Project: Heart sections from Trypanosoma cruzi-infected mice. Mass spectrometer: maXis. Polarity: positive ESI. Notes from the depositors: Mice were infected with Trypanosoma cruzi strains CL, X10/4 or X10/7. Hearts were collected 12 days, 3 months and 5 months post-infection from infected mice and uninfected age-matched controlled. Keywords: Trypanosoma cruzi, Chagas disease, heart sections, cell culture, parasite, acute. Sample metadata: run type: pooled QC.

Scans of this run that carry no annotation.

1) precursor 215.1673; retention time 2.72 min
m/z intensidad
191.149 238
173.139 138
155.130 63
131.091 89
117.076 213
113.083 50
107.057 89
103.058 53
102.041 56
93.041 146
81.003 62
80.022 64
79.024 999
77.008 183

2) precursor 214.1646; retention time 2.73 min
m/z intensidad
173.137 143
155.130 80
117.075 147
111.052 69
107.053 92
97.034 240
95.019 117
93.040 74
81.002 77
79.024 999
78.988 75
77.044 100
77.008 280
75.029 154

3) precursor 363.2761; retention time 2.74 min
m/z intensidad
251.142 57
173.013 80
171.017 999
156.999 151
156.024 57
155.021 359
153.006 270
139.027 66
139.008 49
137.013 245
121.017 137
93.041 67
79.057 74
75.027 69

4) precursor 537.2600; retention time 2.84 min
m/z intensidad
415.214 99
184.076 421
135.082 101
129.057 80
125.002 215
124.060 161
123.058 999
119.089 497
107.088 76
95.089 73
86.100 184
83.052 94
81.072 111
80.051 70

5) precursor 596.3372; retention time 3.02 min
m/z intensidad
185.078 52
184.076 999
125.003 372
86.099 401

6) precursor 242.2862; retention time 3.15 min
m/z intensidad
242.287 999
129.049 165
113.021 118

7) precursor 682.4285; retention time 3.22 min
m/z intensidad
185.078 54
184.076 999
125.003 224
86.099 313

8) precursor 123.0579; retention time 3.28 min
m/z intensidad
123.058 999
96.048 708
80.053 866
78.035 102

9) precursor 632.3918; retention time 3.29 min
m/z intensidad
185.078 41
184.076 999
125.002 317
86.100 318

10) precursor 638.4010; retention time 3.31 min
m/z intensidad
638.403 68
185.079 61
184.076 999
125.002 315
86.099 342

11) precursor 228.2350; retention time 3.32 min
m/z intensidad
228.234 999
130.126 86
102.094 68
97.106 74
88.077 113
85.066 82
83.088 68

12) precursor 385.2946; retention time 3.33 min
m/z intensidad
385.295 999
267.159 73
234.950 64
229.048 85
210.967 64
201.095 73
197.126 70
170.989 85
159.050 104
131.090 79
109.066 79
86.101 93
81.072 114
79.057 83

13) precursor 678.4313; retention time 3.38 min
m/z intensidad
185.080 51
184.076 999
125.003 216
86.099 311

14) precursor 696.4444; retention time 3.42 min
m/z intensidad
646.410 43
185.079 68
184.076 999
125.003 187
86.099 225

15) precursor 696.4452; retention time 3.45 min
m/z intensidad
503.373 50
185.079 63
184.076 999
125.002 246
86.100 291
81.036 95

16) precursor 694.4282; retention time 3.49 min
m/z intensidad
644.391 80
504.378 79
503.374 307
185.081 72
184.075 999
135.082 72
125.003 244
121.066 54
95.089 53
93.073 69
91.056 71
86.099 328
85.103 65
81.037 267

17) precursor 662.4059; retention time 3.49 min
m/z intensidad
185.080 46
184.075 999
125.003 258
98.987 43
86.099 327
81.074 41

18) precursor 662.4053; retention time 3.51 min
m/z intensidad
662.399 40
521.385 60
185.079 43
184.076 999
125.003 282
86.099 388
81.072 47

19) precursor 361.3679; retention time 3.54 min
m/z intensidad
361.370 97
268.304 233
240.272 61
119.088 413
117.075 49
92.061 47
91.057 999

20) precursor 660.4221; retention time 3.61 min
m/z intensidad
660.432 58
185.080 48
184.076 999
125.002 291
91.058 47
86.099 321
79.057 50

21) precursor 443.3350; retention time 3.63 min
m/z intensidad
443.335 999
349.755 62
262.060 67
234.055 67
231.088 59
145.106 50
125.003 80
121.065 59
113.109 63
97.065 57
92.057 53
86.100 84
85.032 596
83.090 50

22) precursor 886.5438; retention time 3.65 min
m/z intensidad
185.078 46
184.076 999
125.002 115
86.100 200

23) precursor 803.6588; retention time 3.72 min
m/z intensidad
414.330 182
413.325 918
185.078 40
184.076 999
125.002 106
86.099 144

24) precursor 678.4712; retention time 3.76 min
m/z intensidad
185.079 100
184.076 999
125.002 239
98.988 51
86.100 246

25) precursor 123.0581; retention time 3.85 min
m/z intensidad
123.058 863
107.061 116
96.046 217
80.053 999

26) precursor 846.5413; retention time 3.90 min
m/z intensidad
185.079 56
184.076 999
125.003 119
86.099 168

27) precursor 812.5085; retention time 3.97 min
m/z intensidad
185.079 47
184.076 999
125.002 190
86.100 220

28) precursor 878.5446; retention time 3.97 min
m/z intensidad
185.079 72
184.076 999
125.003 130
86.099 201

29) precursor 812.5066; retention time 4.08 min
m/z intensidad
185.080 70
184.076 999
125.003 135
86.100 204

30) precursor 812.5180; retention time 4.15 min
m/z intensidad
185.079 61
184.076 999
125.003 124
86.100 217

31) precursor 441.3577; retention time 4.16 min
m/z intensidad
441.358 999
439.270 53
375.358 53
341.302 36
221.121 41
203.066 35
184.076 189
174.941 37
161.098 35
151.079 34
131.090 37
125.002 57
86.099 58
83.090 36

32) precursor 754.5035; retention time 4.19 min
m/z intensidad
754.502 62
185.078 45
184.076 999
125.002 171
86.099 254

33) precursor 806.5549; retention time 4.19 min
m/z intensidad
185.079 66
184.076 999
125.003 159
86.099 205

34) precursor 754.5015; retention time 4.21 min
m/z intensidad
754.501 57
185.078 66
184.075 999
125.003 252
86.099 295

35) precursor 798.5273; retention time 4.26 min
m/z intensidad
185.079 68
184.076 999
125.002 143
86.099 186

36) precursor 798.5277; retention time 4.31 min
m/z intensidad
185.079 64
184.076 999
125.002 190
86.099 190

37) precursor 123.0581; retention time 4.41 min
m/z intensidad
123.058 810
116.953 174
106.030 48
97.057 178
96.046 107
95.070 85
80.053 999

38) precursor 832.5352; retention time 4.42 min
m/z intensidad
185.080 52
184.076 999
125.002 148
86.099 220

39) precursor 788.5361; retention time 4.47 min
m/z intensidad
185.079 41
184.076 999
125.002 181
86.099 169

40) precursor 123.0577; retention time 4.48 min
m/z intensidad
123.058 999
106.031 62
96.044 190
80.051 709
78.035 247

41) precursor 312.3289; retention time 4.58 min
m/z intensidad
312.330 999
270.278 72
157.086 81
156.081 177
131.092 56
109.054 83
108.071 65
108.046 190
108.001 49
107.061 85
95.090 99
92.052 54
88.079 186
86.098 49

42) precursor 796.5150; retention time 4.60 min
m/z intensidad
186.081 47
185.079 83
184.076 999
125.002 153
86.099 186

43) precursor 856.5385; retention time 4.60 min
m/z intensidad
185.079 45
184.076 999
125.002 140
86.099 169

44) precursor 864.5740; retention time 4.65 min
m/z intensidad
185.079 70
184.076 999
125.002 131
86.099 149

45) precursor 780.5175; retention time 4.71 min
m/z intensidad
185.080 107
184.076 999
131.089 51
125.002 173
93.072 43
91.057 60
86.100 198
81.072 40
79.057 62

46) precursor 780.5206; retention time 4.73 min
m/z intensidad
185.078 62
184.076 999
131.088 41
125.002 181
117.073 42
105.073 54
95.088 51
93.072 49
91.056 50
86.099 246
81.073 50
79.058 51

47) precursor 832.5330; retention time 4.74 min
m/z intensidad
184.076 999
125.003 131
86.099 177

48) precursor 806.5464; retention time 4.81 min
m/z intensidad
185.078 67
184.076 999
125.002 146
86.099 158

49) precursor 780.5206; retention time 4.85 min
m/z intensidad
185.080 58
184.076 999
125.003 189
86.100 202

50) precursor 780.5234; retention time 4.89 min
m/z intensidad
185.079 55
184.076 999
125.003 142
86.099 171
79.057 44

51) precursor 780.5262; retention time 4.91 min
m/z intensidad
185.079 78
184.076 999
125.003 153
91.057 42
86.100 171

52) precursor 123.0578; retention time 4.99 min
m/z intensidad
123.056 999
96.048 184
83.063 210
82.898 64
80.052 981

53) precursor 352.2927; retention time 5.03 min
m/z intensidad
264.271 300
184.075 464
143.006 40
125.002 999
116.999 90
104.109 69
98.987 362
96.081 91
87.103 81
86.099 820
82.069 180
79.061 53

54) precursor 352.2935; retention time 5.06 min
m/z intensidad
265.276 166
264.271 507
185.079 74
184.076 999
125.003 960
104.110 68
98.986 292
96.083 71
95.076 69
88.078 47
86.099 763
82.068 311
81.060 100
79.058 99

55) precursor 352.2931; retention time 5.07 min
m/z intensidad
264.268 364
185.078 150
184.076 613
126.004 74
125.002 999
116.995 127
104.107 78
98.987 339
95.088 71
95.052 71
87.104 68
86.099 949
82.067 483
81.071 99

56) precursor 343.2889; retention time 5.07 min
m/z intensidad
341.367 318
264.270 205
184.077 258
143.014 95
125.002 749
109.087 73
98.986 228
94.069 77
88.080 197
86.099 999
82.068 224
80.069 70
79.057 70
77.043 79

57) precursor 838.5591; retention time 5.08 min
m/z intensidad
185.079 54
184.076 999
125.002 126
86.099 166

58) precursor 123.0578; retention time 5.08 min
m/z intensidad
123.058 999
106.033 95
96.047 282
83.062 66
80.052 177

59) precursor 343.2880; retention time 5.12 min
m/z intensidad
341.363 354
341.267 191
264.272 687
240.245 132
184.076 659
184.037 108
125.004 999
105.046 111
98.987 579
95.074 108
88.080 101
86.097 330
82.067 420
81.085 160

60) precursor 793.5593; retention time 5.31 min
m/z intensidad
649.510 53
648.509 72
185.079 68
184.076 999
125.003 190
93.073 42
91.058 45
86.099 221
81.073 52
79.057 52

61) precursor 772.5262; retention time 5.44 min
m/z intensidad
772.529 101
386.278 63
385.274 230
185.077 69
184.076 999
125.003 188
119.088 55
117.073 65
104.109 53
93.074 79
91.057 93
86.100 294
81.073 166
79.056 114

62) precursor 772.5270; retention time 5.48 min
m/z intensidad
386.276 61
385.276 178
185.079 60
184.076 999
131.089 50
125.002 197
119.089 66
107.086 53
95.088 65
93.073 113
91.056 109
86.099 300
81.073 99
79.057 79

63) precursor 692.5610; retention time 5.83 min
m/z intensidad
549.488 46
185.079 50
184.076 999
125.002 140
86.099 322

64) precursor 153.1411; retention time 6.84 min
m/z intensidad
153.142 999
124.106 128
79.059 118

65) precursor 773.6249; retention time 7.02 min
m/z intensidad
629.549 55
185.079 54
184.076 999
125.003 140
95.089 41
93.073 45
86.100 210
81.073 51
79.058 41

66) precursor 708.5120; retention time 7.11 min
m/z intensidad
664.458 184
663.455 379
608.396 199
607.394 458
552.334 227
551.330 563
496.271 325
495.267 999
440.207 208
439.205 867
384.141 193
383.142 625
327.081 683
251.049 297

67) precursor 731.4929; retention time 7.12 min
m/z intensidad
687.444 166
686.445 156
339.293 65
327.080 42
184.077 999
125.003 207
86.100 132

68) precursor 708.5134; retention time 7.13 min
m/z intensidad
663.454 341
608.399 153
607.394 527
552.334 153
551.328 396
496.270 291
495.266 999
440.208 183
439.205 819
384.146 162
383.142 614
327.081 666
251.050 228
147.121 160

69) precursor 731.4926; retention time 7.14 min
m/z intensidad
687.441 149
686.439 108
339.290 79
185.078 41
184.076 999
125.003 216
86.099 275
81.074 42

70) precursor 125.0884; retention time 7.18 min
m/z intensidad
125.085 481
83.063 999
79.039 196

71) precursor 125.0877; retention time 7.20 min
m/z intensidad
125.086 999
107.065 522
97.078 407
95.069 592
92.948 348

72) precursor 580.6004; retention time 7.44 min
m/z intensidad
580.602 95
578.529 45
563.595 67
562.590 131
313.333 73
312.327 164
269.306 257
268.303 999
184.075 362
125.003 141
95.089 50
86.099 240
81.074 51

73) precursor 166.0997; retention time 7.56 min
m/z intensidad
166.100 104
149.071 101
147.086 114
125.085 139
124.090 999
110.080 107
109.043 89
84.047 120
83.063 221
82.061 73
82.043 114

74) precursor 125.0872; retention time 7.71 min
m/z intensidad
125.086 999
116.968 165
107.061 318
92.035 119
84.062 138
84.050 107
83.064 889
81.056 104
80.055 153

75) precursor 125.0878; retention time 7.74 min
m/z intensidad
108.056 95
107.063 372
97.077 95
84.047 221
83.062 999
81.076 101
80.052 56

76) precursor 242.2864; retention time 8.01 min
m/z intensidad
242.287 999
185.064 68
184.074 83
173.083 78
129.050 241
113.019 45
111.037 68
77.008 43

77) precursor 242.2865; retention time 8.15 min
m/z intensidad
242.286 999
214.155 39
200.118 72
184.964 64
184.116 70
180.143 77
169.100 70
147.037 56
145.049 74
129.053 124
114.020 116
93.053 79
81.058 58
77.008 64

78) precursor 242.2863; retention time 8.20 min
m/z intensidad
242.287 999
197.100 100
181.184 63
181.118 69
155.047 69
129.051 206
113.016 98
111.038 87
93.044 85
85.105 71

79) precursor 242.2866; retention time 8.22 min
m/z intensidad
242.286 999
174.073 35
168.064 94
150.060 61
130.051 43
129.059 55
113.020 114
111.038 73
95.087 61
95.052 55

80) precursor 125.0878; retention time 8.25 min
m/z intensidad
125.088 537
108.084 45
108.063 63
108.043 49
107.064 94
91.059 63
84.081 66
84.058 56
84.047 50
83.063 999
82.068 50
80.052 57

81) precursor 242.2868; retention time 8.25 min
m/z intensidad
242.286 999
225.180 63
223.161 58
136.085 69
131.056 132
129.049 93
124.092 123

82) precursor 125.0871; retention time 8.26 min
m/z intensidad
125.090 999
109.071 104
109.051 52
107.063 363
106.042 71
98.935 104
97.079 65
84.067 87
84.048 218
83.063 947
82.051 93
81.055 87

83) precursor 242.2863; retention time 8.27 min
m/z intensidad
242.288 999
225.114 79
147.098 143
129.052 166
109.054 140
95.009 90
86.104 109
84.031 94
81.071 53
80.051 87

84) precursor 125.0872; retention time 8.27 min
m/z intensidad
125.085 999
108.068 95
107.063 227
84.058 91
84.047 72
83.063 811
81.056 200
79.054 88

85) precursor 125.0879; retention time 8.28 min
m/z intensidad
125.090 999
107.062 127
84.068 208
84.047 180
83.064 671
82.940 57
81.047 79

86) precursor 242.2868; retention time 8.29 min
m/z intensidad
242.288 999
225.145 72
222.089 59
221.102 77
197.115 74
178.059 52
156.091 85
131.052 77
129.051 108
115.950 54
114.025 77
111.039 72
107.089 115
95.009 85

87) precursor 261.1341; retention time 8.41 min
m/z intensidad
261.132 999
234.908 176
216.113 142
201.111 191
146.100 152
146.083 181
120.056 122
109.080 166
95.064 108
85.063 113
81.075 152

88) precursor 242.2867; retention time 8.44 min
m/z intensidad
242.287 999
226.219 171
226.123 76
162.096 129
158.100 105
145.046 82
137.105 152
131.029 89
130.067 36
130.040 66
129.054 297
118.029 119
113.017 122
79.045 82

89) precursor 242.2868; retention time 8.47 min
m/z intensidad
242.286 999
207.130 83
129.049 182
113.018 139
107.065 81
85.105 83
84.085 83

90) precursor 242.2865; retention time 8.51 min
m/z intensidad
242.289 999
225.151 53
223.099 56
201.116 51
168.058 75
145.044 69
135.092 83
129.053 246
113.021 102
109.110 134
99.069 88
95.088 118
94.054 93
85.104 195

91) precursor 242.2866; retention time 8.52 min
m/z intensidad
242.288 999
227.147 51
226.131 69
201.076 80
137.088 62
129.048 126
115.022 99
113.018 149
111.058 80
98.063 108
83.064 51
